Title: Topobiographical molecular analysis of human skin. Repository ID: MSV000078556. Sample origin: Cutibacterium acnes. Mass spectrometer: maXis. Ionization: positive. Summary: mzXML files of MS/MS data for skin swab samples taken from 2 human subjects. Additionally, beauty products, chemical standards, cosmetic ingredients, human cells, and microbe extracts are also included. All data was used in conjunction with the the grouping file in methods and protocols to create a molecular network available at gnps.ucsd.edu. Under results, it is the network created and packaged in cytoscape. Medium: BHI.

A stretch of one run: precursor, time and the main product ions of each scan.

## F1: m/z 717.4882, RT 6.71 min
mass_to_charge=671.481, abundance=10; mass_to_charge=597.441, abundance=18; mass_to_charge=579.431, abundance=8; mass_to_charge=419.231, abundance=13; mass_to_charge=405.219, abundance=6; mass_to_charge=402.227, abundance=31; mass_to_charge=401.224, abundance=100; mass_to_charge=373.229, abundance=19; mass_to_charge=355.219, abundance=22; mass_to_charge=317.202, abundance=18; mass_to_charge=300.193, abundance=15; mass_to_charge=299.192, abundance=28; mass_to_charge=282.184, abundance=11; mass_to_charge=281.180, abundance=41

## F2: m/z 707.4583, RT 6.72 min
mass_to_charge=672.486, abundance=17; mass_to_charge=598.447, abundance=19; mass_to_charge=597.442, abundance=60; mass_to_charge=579.422, abundance=27; mass_to_charge=391.196, abundance=28; mass_to_charge=387.244, abundance=17; mass_to_charge=386.257, abundance=19; mass_to_charge=373.227, abundance=36; mass_to_charge=357.230, abundance=16; mass_to_charge=355.216, abundance=20; mass_to_charge=317.201, abundance=26; mass_to_charge=300.195, abundance=17; mass_to_charge=299.192, abundance=51; mass_to_charge=281.180, abundance=100

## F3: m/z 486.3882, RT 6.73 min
mass_to_charge=376.253, abundance=7; mass_to_charge=359.252, abundance=7; mass_to_charge=357.251, abundance=26; mass_to_charge=339.248, abundance=9; mass_to_charge=336.244, abundance=7; mass_to_charge=329.757, abundance=15; mass_to_charge=329.255, abundance=31; mass_to_charge=328.758, abundance=55; mass_to_charge=328.256, abundance=100; mass_to_charge=299.265, abundance=9; mass_to_charge=284.215, abundance=7; mass_to_charge=265.203, abundance=12; mass_to_charge=217.153, abundance=10; mass_to_charge=216.147, abundance=16

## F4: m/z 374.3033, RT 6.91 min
mass_to_charge=374.307, abundance=100; mass_to_charge=364.795, abundance=14; mass_to_charge=355.338, abundance=12; mass_to_charge=355.208, abundance=12; mass_to_charge=338.678, abundance=12; mass_to_charge=336.168, abundance=12; mass_to_charge=311.028, abundance=12; mass_to_charge=308.263, abundance=13; mass_to_charge=305.097, abundance=13; mass_to_charge=297.269, abundance=15; mass_to_charge=269.041, abundance=13; mass_to_charge=267.156, abundance=18; mass_to_charge=235.130, abundance=12; mass_to_charge=230.820, abundance=14

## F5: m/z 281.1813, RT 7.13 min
mass_to_charge=281.182, abundance=100; mass_to_charge=272.172, abundance=21; mass_to_charge=271.196, abundance=20; mass_to_charge=265.260, abundance=25; mass_to_charge=264.051, abundance=22; mass_to_charge=263.140, abundance=27; mass_to_charge=262.206, abundance=25; mass_to_charge=247.243, abundance=36; mass_to_charge=228.153, abundance=22; mass_to_charge=223.247, abundance=27; mass_to_charge=217.921, abundance=20; mass_to_charge=186.911, abundance=24; mass_to_charge=177.124, abundance=27; mass_to_charge=165.167, abundance=27

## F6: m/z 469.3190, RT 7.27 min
mass_to_charge=469.317, abundance=100; mass_to_charge=450.257, abundance=8; mass_to_charge=423.133, abundance=7; mass_to_charge=350.238, abundance=7; mass_to_charge=327.253, abundance=7; mass_to_charge=325.202, abundance=10; mass_to_charge=303.072, abundance=7; mass_to_charge=299.189, abundance=10; mass_to_charge=282.285, abundance=7; mass_to_charge=265.199, abundance=8; mass_to_charge=261.964, abundance=8; mass_to_charge=217.032, abundance=8; mass_to_charge=203.040, abundance=8; mass_to_charge=109.106, abundance=10

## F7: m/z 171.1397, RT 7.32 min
mass_to_charge=171.139, abundance=100; mass_to_charge=158.098, abundance=9; mass_to_charge=156.051, abundance=7; mass_to_charge=152.988, abundance=7; mass_to_charge=151.154, abundance=9; mass_to_charge=130.943, abundance=11; mass_to_charge=130.018, abundance=6; mass_to_charge=129.094, abundance=5; mass_to_charge=129.022, abundance=8; mass_to_charge=109.106, abundance=9; mass_to_charge=101.061, abundance=7

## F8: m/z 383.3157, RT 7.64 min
mass_to_charge=383.314, abundance=34; mass_to_charge=381.289, abundance=11; mass_to_charge=381.168, abundance=12; mass_to_charge=339.349, abundance=20; mass_to_charge=338.346, abundance=100; mass_to_charge=321.315, abundance=10; mass_to_charge=313.207, abundance=14; mass_to_charge=303.311, abundance=12; mass_to_charge=295.195, abundance=34; mass_to_charge=282.245, abundance=10; mass_to_charge=271.241, abundance=11; mass_to_charge=268.272, abundance=15; mass_to_charge=212.199, abundance=12; mass_to_charge=209.196, abundance=11

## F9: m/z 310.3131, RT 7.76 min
mass_to_charge=310.316, abundance=100; mass_to_charge=293.290, abundance=26; mass_to_charge=275.272, abundance=25; mass_to_charge=226.216, abundance=19; mass_to_charge=223.210, abundance=23; mass_to_charge=163.151, abundance=17; mass_to_charge=153.133, abundance=15; mass_to_charge=149.136, abundance=37; mass_to_charge=142.123, abundance=22; mass_to_charge=128.105, abundance=19; mass_to_charge=125.099, abundance=19; mass_to_charge=107.090, abundance=30; mass_to_charge=105.072, abundance=15; mass_to_charge=97.103, abundance=24

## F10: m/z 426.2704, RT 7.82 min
mass_to_charge=397.172, abundance=64; mass_to_charge=381.145, abundance=84; mass_to_charge=369.291, abundance=71; mass_to_charge=368.248, abundance=71; mass_to_charge=358.253, abundance=78; mass_to_charge=341.307, abundance=78; mass_to_charge=327.223, abundance=73; mass_to_charge=305.115, abundance=53; mass_to_charge=299.179, abundance=62; mass_to_charge=274.715, abundance=100; mass_to_charge=261.105, abundance=85; mass_to_charge=259.145, abundance=71; mass_to_charge=257.097, abundance=67; mass_to_charge=219.015, abundance=82

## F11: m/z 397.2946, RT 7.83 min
mass_to_charge=397.293, abundance=100; mass_to_charge=381.281, abundance=15; mass_to_charge=341.254, abundance=22; mass_to_charge=327.225, abundance=39; mass_to_charge=316.170, abundance=13; mass_to_charge=310.219, abundance=13; mass_to_charge=309.219, abundance=33; mass_to_charge=300.201, abundance=15; mass_to_charge=296.364, abundance=15; mass_to_charge=267.149, abundance=13; mass_to_charge=253.104, abundance=13; mass_to_charge=223.146, abundance=15; mass_to_charge=195.102, abundance=13; mass_to_charge=95.083, abundance=14

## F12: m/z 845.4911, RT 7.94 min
mass_to_charge=845.494, abundance=100; mass_to_charge=790.264, abundance=14; mass_to_charge=687.812, abundance=14; mass_to_charge=684.443, abundance=10; mass_to_charge=659.340, abundance=13; mass_to_charge=637.258, abundance=11; mass_to_charge=589.453, abundance=12; mass_to_charge=517.848, abundance=12; mass_to_charge=413.795, abundance=11; mass_to_charge=413.221, abundance=13; mass_to_charge=367.284, abundance=10; mass_to_charge=362.784, abundance=11; mass_to_charge=328.972, abundance=11; mass_to_charge=243.201, abundance=11

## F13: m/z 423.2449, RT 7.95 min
mass_to_charge=421.337, abundance=100; mass_to_charge=421.279, abundance=47; mass_to_charge=385.870, abundance=46; mass_to_charge=373.183, abundance=64; mass_to_charge=358.253, abundance=61; mass_to_charge=341.212, abundance=46; mass_to_charge=330.261, abundance=49; mass_to_charge=291.214, abundance=52; mass_to_charge=272.140, abundance=48; mass_to_charge=266.883, abundance=51; mass_to_charge=231.073, abundance=69; mass_to_charge=227.037, abundance=52; mass_to_charge=220.167, abundance=64; mass_to_charge=210.098, abundance=48

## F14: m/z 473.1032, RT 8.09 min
mass_to_charge=473.106, abundance=71; mass_to_charge=471.343, abundance=25; mass_to_charge=471.110, abundance=100; mass_to_charge=470.323, abundance=13; mass_to_charge=469.329, abundance=17; mass_to_charge=465.252, abundance=12; mass_to_charge=437.128, abundance=13; mass_to_charge=424.295, abundance=10; mass_to_charge=398.064, abundance=11; mass_to_charge=327.199, abundance=11; mass_to_charge=270.024, abundance=11; mass_to_charge=265.877, abundance=11; mass_to_charge=257.110, abundance=11; mass_to_charge=236.150, abundance=10

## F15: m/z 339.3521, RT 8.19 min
mass_to_charge=337.332, abundance=54; mass_to_charge=321.311, abundance=100; mass_to_charge=306.753, abundance=55; mass_to_charge=300.849, abundance=50; mass_to_charge=282.284, abundance=55; mass_to_charge=281.274, abundance=60; mass_to_charge=256.269, abundance=59; mass_to_charge=255.251, abundance=61; mass_to_charge=254.270, abundance=69; mass_to_charge=237.230, abundance=61; mass_to_charge=212.202, abundance=51; mass_to_charge=199.204, abundance=59; mass_to_charge=199.185, abundance=52; mass_to_charge=111.120, abundance=61

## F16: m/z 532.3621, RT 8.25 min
mass_to_charge=532.360, abundance=100; mass_to_charge=530.859, abundance=13; mass_to_charge=530.389, abundance=27; mass_to_charge=529.874, abundance=13; mass_to_charge=461.301, abundance=12; mass_to_charge=430.108, abundance=13; mass_to_charge=417.282, abundance=14; mass_to_charge=403.275, abundance=13; mass_to_charge=388.304, abundance=14; mass_to_charge=367.196, abundance=13; mass_to_charge=254.143, abundance=14; mass_to_charge=246.144, abundance=18; mass_to_charge=233.116, abundance=13; mass_to_charge=177.110, abundance=13

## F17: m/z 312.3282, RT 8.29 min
mass_to_charge=312.329, abundance=100; mass_to_charge=310.309, abundance=8; mass_to_charge=294.138, abundance=10; mass_to_charge=264.827, abundance=9; mass_to_charge=257.126, abundance=10; mass_to_charge=240.137, abundance=9; mass_to_charge=193.195, abundance=7; mass_to_charge=112.937, abundance=10

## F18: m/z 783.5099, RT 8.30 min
mass_to_charge=732.174, abundance=5; mass_to_charge=635.828, abundance=6; mass_to_charge=555.274, abundance=6; mass_to_charge=542.271, abundance=5; mass_to_charge=525.485, abundance=9; mass_to_charge=524.477, abundance=25; mass_to_charge=523.474, abundance=100; mass_to_charge=509.446, abundance=9; mass_to_charge=404.226, abundance=7; mass_to_charge=299.259, abundance=10; mass_to_charge=239.069, abundance=7; mass_to_charge=167.952, abundance=5; mass_to_charge=123.118, abundance=6; mass_to_charge=109.103, abundance=10

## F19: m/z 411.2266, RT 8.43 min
mass_to_charge=408.303, abundance=76; mass_to_charge=407.223, abundance=78; mass_to_charge=398.731, abundance=74; mass_to_charge=393.342, abundance=72; mass_to_charge=368.378, abundance=83; mass_to_charge=359.360, abundance=70; mass_to_charge=343.180, abundance=82; mass_to_charge=319.293, abundance=74; mass_to_charge=316.988, abundance=78; mass_to_charge=301.148, abundance=72; mass_to_charge=299.991, abundance=100; mass_to_charge=298.994, abundance=72; mass_to_charge=256.976, abundance=67; mass_to_charge=220.167, abundance=80

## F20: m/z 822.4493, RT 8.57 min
mass_to_charge=820.648, abundance=36; mass_to_charge=601.255, abundance=40; mass_to_charge=486.357, abundance=46; mass_to_charge=414.273, abundance=36; mass_to_charge=318.104, abundance=40; mass_to_charge=316.995, abundance=35; mass_to_charge=305.015, abundance=36; mass_to_charge=300.003, abundance=42; mass_to_charge=299.000, abundance=53; mass_to_charge=286.991, abundance=100; mass_to_charge=284.026, abundance=37; mass_to_charge=280.970, abundance=35; mass_to_charge=267.234, abundance=42; mass_to_charge=203.188, abundance=42

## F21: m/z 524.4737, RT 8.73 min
mass_to_charge=524.479, abundance=100; mass_to_charge=522.609, abundance=41; mass_to_charge=522.347, abundance=16; mass_to_charge=521.461, abundance=14; mass_to_charge=502.873, abundance=21; mass_to_charge=458.396, abundance=14; mass_to_charge=379.020, abundance=17; mass_to_charge=351.356, abundance=13; mass_to_charge=245.919, abundance=16; mass_to_charge=225.219, abundance=16; mass_to_charge=223.232, abundance=16; mass_to_charge=208.219, abundance=41; mass_to_charge=207.213, abundance=14; mass_to_charge=150.089, abundance=19

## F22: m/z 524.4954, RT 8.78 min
mass_to_charge=522.779, abundance=89; mass_to_charge=522.586, abundance=71; mass_to_charge=509.473, abundance=100; mass_to_charge=453.423, abundance=65; mass_to_charge=402.245, abundance=45; mass_to_charge=314.824, abundance=53; mass_to_charge=225.218, abundance=69; mass_to_charge=125.134, abundance=71; mass_to_charge=111.122, abundance=77; mass_to_charge=110.106, abundance=66

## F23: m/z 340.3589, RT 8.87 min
mass_to_charge=340.360, abundance=100; mass_to_charge=338.344, abundance=46; mass_to_charge=321.319, abundance=22; mass_to_charge=303.307, abundance=61; mass_to_charge=282.284, abundance=22; mass_to_charge=242.154, abundance=17; mass_to_charge=226.221, abundance=16; mass_to_charge=212.206, abundance=20; mass_to_charge=198.181, abundance=14; mass_to_charge=150.136, abundance=23; mass_to_charge=123.119, abundance=14; mass_to_charge=114.092, abundance=24; mass_to_charge=97.102, abundance=24; mass_to_charge=95.087, abundance=24

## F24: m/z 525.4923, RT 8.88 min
mass_to_charge=523.598, abundance=9; mass_to_charge=523.477, abundance=100; mass_to_charge=522.598, abundance=6; mass_to_charge=509.271, abundance=5; mass_to_charge=505.418, abundance=6; mass_to_charge=440.098, abundance=6; mass_to_charge=361.320, abundance=6; mass_to_charge=358.746, abundance=6; mass_to_charge=317.228, abundance=5; mass_to_charge=295.184, abundance=5; mass_to_charge=250.182, abundance=6; mass_to_charge=225.231, abundance=6; mass_to_charge=123.116, abundance=5; mass_to_charge=98.105, abundance=5

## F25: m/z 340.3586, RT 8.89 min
mass_to_charge=340.360, abundance=72; mass_to_charge=338.344, abundance=100; mass_to_charge=323.320, abundance=11; mass_to_charge=322.325, abundance=14; mass_to_charge=321.317, abundance=35; mass_to_charge=304.315, abundance=11; mass_to_charge=303.307, abundance=27; mass_to_charge=226.221, abundance=11; mass_to_charge=209.192, abundance=9; mass_to_charge=177.163, abundance=10; mass_to_charge=135.119, abundance=11; mass_to_charge=123.119, abundance=15; mass_to_charge=121.104, abundance=13; mass_to_charge=114.091, abundance=13

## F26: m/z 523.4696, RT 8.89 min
mass_to_charge=523.475, abundance=100; mass_to_charge=521.461, abundance=3; mass_to_charge=521.340, abundance=3; mass_to_charge=521.250, abundance=3; mass_to_charge=520.367, abundance=3; mass_to_charge=509.504, abundance=3; mass_to_charge=483.177, abundance=2; mass_to_charge=468.768, abundance=3; mass_to_charge=347.160, abundance=2; mass_to_charge=225.226, abundance=3; mass_to_charge=223.072, abundance=3; mass_to_charge=207.208, abundance=3; mass_to_charge=137.143, abundance=3; mass_to_charge=102.010, abundance=2

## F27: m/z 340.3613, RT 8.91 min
mass_to_charge=340.361, abundance=100; mass_to_charge=338.344, abundance=82; mass_to_charge=322.319, abundance=12; mass_to_charge=321.316, abundance=18; mass_to_charge=304.314, abundance=10; mass_to_charge=303.307, abundance=12; mass_to_charge=226.221, abundance=11; mass_to_charge=212.201, abundance=10; mass_to_charge=170.158, abundance=12; mass_to_charge=151.151, abundance=8; mass_to_charge=142.126, abundance=11; mass_to_charge=114.090, abundance=10; mass_to_charge=111.083, abundance=8; mass_to_charge=109.103, abundance=7

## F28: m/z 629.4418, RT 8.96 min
mass_to_charge=629.445, abundance=100; mass_to_charge=627.918, abundance=14; mass_to_charge=627.495, abundance=11; mass_to_charge=627.428, abundance=14; mass_to_charge=603.418, abundance=12; mass_to_charge=591.357, abundance=10; mass_to_charge=563.936, abundance=12; mass_to_charge=551.447, abundance=9; mass_to_charge=517.820, abundance=13; mass_to_charge=409.482, abundance=9; mass_to_charge=371.281, abundance=14; mass_to_charge=331.191, abundance=31; mass_to_charge=167.077, abundance=11; mass_to_charge=165.090, abundance=11

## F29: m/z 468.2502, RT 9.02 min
mass_to_charge=466.542, abundance=100; mass_to_charge=465.454, abundance=79; mass_to_charge=465.374, abundance=100; mass_to_charge=377.334, abundance=84; mass_to_charge=356.148, abundance=77; mass_to_charge=348.135, abundance=97; mass_to_charge=325.349, abundance=72; mass_to_charge=299.158, abundance=74; mass_to_charge=270.318, abundance=74; mass_to_charge=266.100, abundance=75; mass_to_charge=247.053, abundance=97; mass_to_charge=237.111, abundance=75; mass_to_charge=200.968, abundance=70; mass_to_charge=158.997, abundance=95

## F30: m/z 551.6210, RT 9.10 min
mass_to_charge=549.861, abundance=57; mass_to_charge=549.435, abundance=39; mass_to_charge=549.404, abundance=100; mass_to_charge=549.348, abundance=49; mass_to_charge=548.331, abundance=44; mass_to_charge=547.828, abundance=37; mass_to_charge=547.475, abundance=44; mass_to_charge=537.463, abundance=54; mass_to_charge=504.470, abundance=40; mass_to_charge=334.667, abundance=40; mass_to_charge=311.271, abundance=43; mass_to_charge=311.259, abundance=46; mass_to_charge=299.253, abundance=36; mass_to_charge=117.092, abundance=40

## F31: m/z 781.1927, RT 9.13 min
mass_to_charge=781.193, abundance=20; mass_to_charge=779.505, abundance=6; mass_to_charge=777.587, abundance=5; mass_to_charge=649.719, abundance=5; mass_to_charge=541.294, abundance=5; mass_to_charge=525.477, abundance=9; mass_to_charge=524.480, abundance=34; mass_to_charge=523.476, abundance=100; mass_to_charge=506.957, abundance=5; mass_to_charge=495.449, abundance=6; mass_to_charge=390.140, abundance=5; mass_to_charge=374.111, abundance=11; mass_to_charge=372.112, abundance=5; mass_to_charge=283.025, abundance=9

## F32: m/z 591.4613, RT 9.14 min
mass_to_charge=591.462, abundance=100; mass_to_charge=589.801, abundance=13; mass_to_charge=589.516, abundance=13; mass_to_charge=589.399, abundance=22; mass_to_charge=480.410, abundance=17; mass_to_charge=462.412, abundance=13; mass_to_charge=424.500, abundance=14; mass_to_charge=404.314, abundance=13; mass_to_charge=367.260, abundance=15; mass_to_charge=356.076, abundance=17; mass_to_charge=349.254, abundance=42; mass_to_charge=299.265, abundance=16; mass_to_charge=223.170, abundance=13; mass_to_charge=220.167, abundance=13

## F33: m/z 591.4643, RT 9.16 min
mass_to_charge=591.466, abundance=100; mass_to_charge=589.442, abundance=15; mass_to_charge=589.389, abundance=15; mass_to_charge=588.485, abundance=5; mass_to_charge=556.310, abundance=6; mass_to_charge=461.365, abundance=6; mass_to_charge=388.378, abundance=6; mass_to_charge=367.268, abundance=7; mass_to_charge=349.241, abundance=7; mass_to_charge=321.240, abundance=6; mass_to_charge=311.267, abundance=7; mass_to_charge=310.324, abundance=6; mass_to_charge=299.265, abundance=5; mass_to_charge=293.217, abundance=17

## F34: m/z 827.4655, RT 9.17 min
mass_to_charge=827.470, abundance=100; mass_to_charge=824.549, abundance=15; mass_to_charge=824.485, abundance=10; mass_to_charge=585.236, abundance=10; mass_to_charge=455.268, abundance=9; mass_to_charge=423.187, abundance=10; mass_to_charge=421.106, abundance=13; mass_to_charge=401.209, abundance=10; mass_to_charge=305.011, abundance=10; mass_to_charge=302.186, abundance=14; mass_to_charge=299.259, abundance=13; mass_to_charge=287.199, abundance=9; mass_to_charge=287.047, abundance=9; mass_to_charge=286.994, abundance=59

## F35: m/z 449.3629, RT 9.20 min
mass_to_charge=449.364, abundance=100; mass_to_charge=447.366, abundance=8; mass_to_charge=447.284, abundance=10; mass_to_charge=381.289, abundance=11; mass_to_charge=361.316, abundance=8; mass_to_charge=360.334, abundance=9; mass_to_charge=360.307, abundance=8; mass_to_charge=356.293, abundance=21; mass_to_charge=353.686, abundance=16; mass_to_charge=342.020, abundance=11; mass_to_charge=337.237, abundance=10; mass_to_charge=277.183, abundance=10; mass_to_charge=168.035, abundance=7; mass_to_charge=139.118, abundance=8

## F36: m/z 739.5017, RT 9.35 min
mass_to_charge=739.499, abundance=100; mass_to_charge=737.499, abundance=10; mass_to_charge=737.021, abundance=11; mass_to_charge=736.481, abundance=12; mass_to_charge=628.581, abundance=11; mass_to_charge=605.476, abundance=9; mass_to_charge=497.269, abundance=33; mass_to_charge=433.294, abundance=10; mass_to_charge=403.167, abundance=12; mass_to_charge=360.292, abundance=10; mass_to_charge=353.095, abundance=9; mass_to_charge=341.021, abundance=10; mass_to_charge=321.237, abundance=12; mass_to_charge=96.089, abundance=10

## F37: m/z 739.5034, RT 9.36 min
mass_to_charge=739.505, abundance=100; mass_to_charge=737.531, abundance=2; mass_to_charge=736.146, abundance=2; mass_to_charge=649.714, abundance=2; mass_to_charge=595.427, abundance=2; mass_to_charge=563.467, abundance=7; mass_to_charge=521.352, abundance=2; mass_to_charge=497.277, abundance=10; mass_to_charge=497.100, abundance=2; mass_to_charge=469.274, abundance=3; mass_to_charge=435.267, abundance=2; mass_to_charge=299.254, abundance=2; mass_to_charge=223.089, abundance=2; mass_to_charge=147.073, abundance=2

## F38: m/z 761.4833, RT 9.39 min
mass_to_charge=761.484, abundance=100; mass_to_charge=759.514, abundance=10; mass_to_charge=757.851, abundance=10; mass_to_charge=702.537, abundance=10; mass_to_charge=694.416, abundance=11; mass_to_charge=523.493, abundance=10; mass_to_charge=519.253, abundance=10; mass_to_charge=497.285, abundance=10; mass_to_charge=466.269, abundance=12; mass_to_charge=413.237, abundance=11; mass_to_charge=410.166, abundance=10; mass_to_charge=321.315, abundance=11; mass_to_charge=283.018, abundance=14; mass_to_charge=279.050, abundance=11

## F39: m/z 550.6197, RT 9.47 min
mass_to_charge=548.979, abundance=57; mass_to_charge=548.621, abundance=98; mass_to_charge=548.438, abundance=67; mass_to_charge=547.358, abundance=98; mass_to_charge=539.518, abundance=80; mass_to_charge=536.999, abundance=100; mass_to_charge=480.227, abundance=67; mass_to_charge=474.920, abundance=69; mass_to_charge=428.427, abundance=65; mass_to_charge=386.964, abundance=90; mass_to_charge=381.316, abundance=98; mass_to_charge=311.256, abundance=76; mass_to_charge=299.347, abundance=86; mass_to_charge=225.221, abundance=78

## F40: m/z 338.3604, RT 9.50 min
mass_to_charge=322.319, abundance=29; mass_to_charge=321.319, abundance=100; mass_to_charge=307.189, abundance=19; mass_to_charge=304.312, abundance=34; mass_to_charge=303.305, abundance=51; mass_to_charge=282.277, abundance=35; mass_to_charge=268.271, abundance=22; mass_to_charge=233.222, abundance=25; mass_to_charge=170.158, abundance=21; mass_to_charge=142.121, abundance=20; mass_to_charge=139.109, abundance=20; mass_to_charge=137.132, abundance=29; mass_to_charge=133.100, abundance=20; mass_to_charge=125.132, abundance=36

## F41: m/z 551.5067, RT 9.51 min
mass_to_charge=551.512, abundance=100; mass_to_charge=549.151, abundance=24; mass_to_charge=357.350, abundance=32; mass_to_charge=325.292, abundance=29; mass_to_charge=313.284, abundance=45; mass_to_charge=309.168, abundance=27; mass_to_charge=299.363, abundance=30; mass_to_charge=298.350, abundance=31; mass_to_charge=296.324, abundance=37; mass_to_charge=278.134, abundance=15; mass_to_charge=242.203, abundance=28; mass_to_charge=96.104, abundance=24

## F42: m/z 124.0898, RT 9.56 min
mass_to_charge=124.089, abundance=100; mass_to_charge=122.097, abundance=46; mass_to_charge=121.967, abundance=12; mass_to_charge=120.080, abundance=8; mass_to_charge=107.074, abundance=14; mass_to_charge=106.068, abundance=11; mass_to_charge=105.955, abundance=35; mass_to_charge=104.962, abundance=6; mass_to_charge=103.954, abundance=34

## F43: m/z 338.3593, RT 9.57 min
mass_to_charge=336.153, abundance=39; mass_to_charge=322.317, abundance=58; mass_to_charge=321.320, abundance=100; mass_to_charge=305.309, abundance=37; mass_to_charge=304.309, abundance=61; mass_to_charge=303.309, abundance=66; mass_to_charge=296.329, abundance=36; mass_to_charge=268.270, abundance=49; mass_to_charge=254.243, abundance=79; mass_to_charge=241.220, abundance=46; mass_to_charge=233.228, abundance=45; mass_to_charge=198.188, abundance=38; mass_to_charge=135.120, abundance=35; mass_to_charge=111.082, abundance=46

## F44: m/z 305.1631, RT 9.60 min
mass_to_charge=305.159, abundance=100; mass_to_charge=303.189, abundance=12; mass_to_charge=303.158, abundance=10; mass_to_charge=291.186, abundance=18; mass_to_charge=289.174, abundance=9; mass_to_charge=287.165, abundance=12; mass_to_charge=286.145, abundance=11; mass_to_charge=274.141, abundance=7; mass_to_charge=273.131, abundance=11; mass_to_charge=261.134, abundance=11; mass_to_charge=260.129, abundance=14; mass_to_charge=246.131, abundance=13; mass_to_charge=246.106, abundance=16; mass_to_charge=216.087, abundance=8

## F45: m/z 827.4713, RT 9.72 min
mass_to_charge=827.472, abundance=100; mass_to_charge=425.185, abundance=4; mass_to_charge=424.197, abundance=4; mass_to_charge=401.197, abundance=4; mass_to_charge=304.998, abundance=7; mass_to_charge=287.996, abundance=6; mass_to_charge=287.030, abundance=4; mass_to_charge=286.994, abundance=68; mass_to_charge=269.982, abundance=4; mass_to_charge=265.007, abundance=4; mass_to_charge=221.136, abundance=4; mass_to_charge=161.095, abundance=4; mass_to_charge=127.154, abundance=4; mass_to_charge=124.943, abundance=4

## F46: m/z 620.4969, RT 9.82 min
mass_to_charge=620.500, abundance=100; mass_to_charge=618.688, abundance=18; mass_to_charge=618.332, abundance=17; mass_to_charge=564.124, abundance=21; mass_to_charge=415.095, abundance=17; mass_to_charge=381.289, abundance=16; mass_to_charge=378.278, abundance=17; mass_to_charge=377.268, abundance=17; mass_to_charge=373.181, abundance=21; mass_to_charge=352.815, abundance=20; mass_to_charge=322.241, abundance=20; mass_to_charge=321.245, abundance=31; mass_to_charge=255.772, abundance=16; mass_to_charge=216.924, abundance=21

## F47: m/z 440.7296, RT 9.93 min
mass_to_charge=437.140, abundance=32; mass_to_charge=377.991, abundance=38; mass_to_charge=359.984, abundance=55; mass_to_charge=358.038, abundance=29; mass_to_charge=352.983, abundance=37; mass_to_charge=334.974, abundance=59; mass_to_charge=318.957, abundance=100; mass_to_charge=316.959, abundance=99; mass_to_charge=298.948, abundance=30; mass_to_charge=281.084, abundance=31; mass_to_charge=225.223, abundance=42; mass_to_charge=212.932, abundance=33; mass_to_charge=186.944, abundance=30; mass_to_charge=156.922, abundance=28

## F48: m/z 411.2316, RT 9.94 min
mass_to_charge=355.113, abundance=22; mass_to_charge=335.007, abundance=37; mass_to_charge=316.998, abundance=67; mass_to_charge=301.740, abundance=22; mass_to_charge=298.987, abundance=100; mass_to_charge=291.125, abundance=24; mass_to_charge=243.039, abundance=21; mass_to_charge=222.982, abundance=21; mass_to_charge=220.954, abundance=29; mass_to_charge=214.915, abundance=28; mass_to_charge=210.967, abundance=40; mass_to_charge=154.947, abundance=29; mass_to_charge=136.931, abundance=44; mass_to_charge=131.027, abundance=21

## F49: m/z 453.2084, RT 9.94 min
mass_to_charge=453.214, abundance=50; mass_to_charge=448.213, abundance=20; mass_to_charge=439.711, abundance=37; mass_to_charge=439.212, abundance=68; mass_to_charge=430.707, abundance=100; mass_to_charge=430.204, abundance=82; mass_to_charge=382.940, abundance=25; mass_to_charge=299.186, abundance=21; mass_to_charge=299.085, abundance=19; mass_to_charge=290.088, abundance=18; mass_to_charge=260.914, abundance=21; mass_to_charge=220.884, abundance=36; mass_to_charge=214.918, abundance=31; mass_to_charge=154.945, abundance=22

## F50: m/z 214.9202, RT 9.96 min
mass_to_charge=214.919, abundance=40; mass_to_charge=204.933, abundance=26; mass_to_charge=198.942, abundance=41; mass_to_charge=188.926, abundance=14; mass_to_charge=186.924, abundance=60; mass_to_charge=176.944, abundance=23; mass_to_charge=170.930, abundance=41; mass_to_charge=159.931, abundance=10; mass_to_charge=158.930, abundance=100; mass_to_charge=140.920, abundance=83; mass_to_charge=132.906, abundance=11; mass_to_charge=124.945, abundance=16; mass_to_charge=112.924, abundance=23; mass_to_charge=96.928, abundance=25

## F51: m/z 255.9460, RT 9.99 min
mass_to_charge=250.941, abundance=28; mass_to_charge=234.938, abundance=10; mass_to_charge=232.931, abundance=33; mass_to_charge=214.920, abundance=100; mass_to_charge=214.800, abundance=10; mass_to_charge=206.933, abundance=13; mass_to_charge=190.891, abundance=10; mass_to_charge=186.928, abundance=17; mass_to_charge=170.924, abundance=15; mass_to_charge=158.929, abundance=42; mass_to_charge=140.916, abundance=11; mass_to_charge=138.041, abundance=11; mass_to_charge=130.892, abundance=10; mass_to_charge=112.924, abundance=21
